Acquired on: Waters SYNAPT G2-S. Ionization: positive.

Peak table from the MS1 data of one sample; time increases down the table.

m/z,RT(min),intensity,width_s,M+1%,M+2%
323.144,7.76,3.7e3,23,-,-
517.272,7.76,3.4e3,28,-,-
149.095,7.97,4.8e3,23,-,-
139.987,8.17,5.5e3,128,8,-
359.237,8.22,2.2e4,15,17,-
241.175,8.30,5.4e3,20,-,-
332.327,8.36,1.2e4,16,25,-
360.358,8.63,4.2e3,16,-,-
365.132,8.69,5.0e4,12,19,-
335.122,8.77,4.9e4,13,-,-
351.096,8.77,2.1e4,13,-,-
301.138,8.83,4.0e4,12,-,-
228.230,9.04,4.2e3,15,-,-
463.298,9.10,6.5e3,12,32,-
419.272,9.10,5.2e3,12,-,-
313.210,9.10,3.7e3,12,-,-
350.263,9.16,7.8e3,15,-,-
375.246,9.16,4.0e3,12,-,-
331.221,9.16,3.8e3,12,25,-
297.237,9.30,2.3e4,12,15,-
473.339,9.38,2.0e4,21,-,-
429.313,9.38,1.8e4,21,-,-
341.263,9.38,1.1e4,17,17,-
385.288,9.38,1.1e4,13,-,-
517.365,9.38,7.3e3,21,-,-
399.304,9.52,3.3e3,37,-,-
311.252,9.58,4.7e4,17,18,-
355.278,9.58,1.8e4,20,19,-
144.101,9.58,6.5e3,101,13,-
327.226,9.58,3.4e3,17,-,-
256.261,9.63,1.5e4,15,-,-
337.232,9.63,1.3e4,12,-,-
311.123,9.63,4.1e3,25,16,-
282.277,9.71,6.5e3,25,-,-
557.088,9.71,3.3e3,17,-,-
170.095,9.77,6.8e3,246,-,-
325.268,9.91,1.8e4,17,-,-
550.622,9.99,2.4e4,12,43,-
413.319,9.99,1.2e4,15,23,-
369.294,9.99,1.0e4,20,20,-
457.344,9.99,1.0e4,15,-,-
501.369,9.99,6.6e3,15,-,-
413.261,10.71,2.8e4,16,28,-
429.235,10.71,1.7e4,16,26,-
393.293,10.79,3.5e3,16,-,-
553.374,10.85,3.4e3,16,-,-
338.338,10.99,4.9e3,12,-,-
441.293,11.26,4.0e3,25,34,-
457.267,11.26,3.7e3,25,31,-
229.139,11.86,4.8e3,245,-,-
173.077,11.92,7.0e3,245,-,-
610.177,12.58,1.2e4,16,58,48
631.105,12.58,3.5e3,16,56,-
215.124,12.85,3.7e3,240,-,-
124.086,12.91,1.1e4,233,-,-
217.103,12.91,6.4e3,240,-,-
684.195,13.13,4.3e3,25,61,49
102.127,13.19,4.0e3,17,-,-
702.404,13.19,3.7e3,13,-,-
103.955,13.27,5.3e3,109,-,-
122.924,13.27,4.4e3,12,-,-
128.142,13.27,3.4e3,15,-,-
230.139,13.33,5.1e3,20,17,-
139.987,13.39,1.3e5,12,-,-
133.928,13.47,5.6e3,13,-,-
184.884,13.52,4.3e3,16,17,-
113.963,13.66,2.0e4,36,4,-
141.958,13.66,6.0e3,39,-,-
137.986,13.79,1.8e4,41,7,-
190.932,13.79,7.9e3,51,-,-
126.971,13.79,4.7e3,44,-,-
218.926,13.79,4.4e3,47,14,-
117.934,13.79,3.4e3,47,-,-
112.955,13.85,3.7e3,47,-,-
236.937,13.85,3.6e3,63,-,-
159.955,13.93,3.6e3,55,-,-
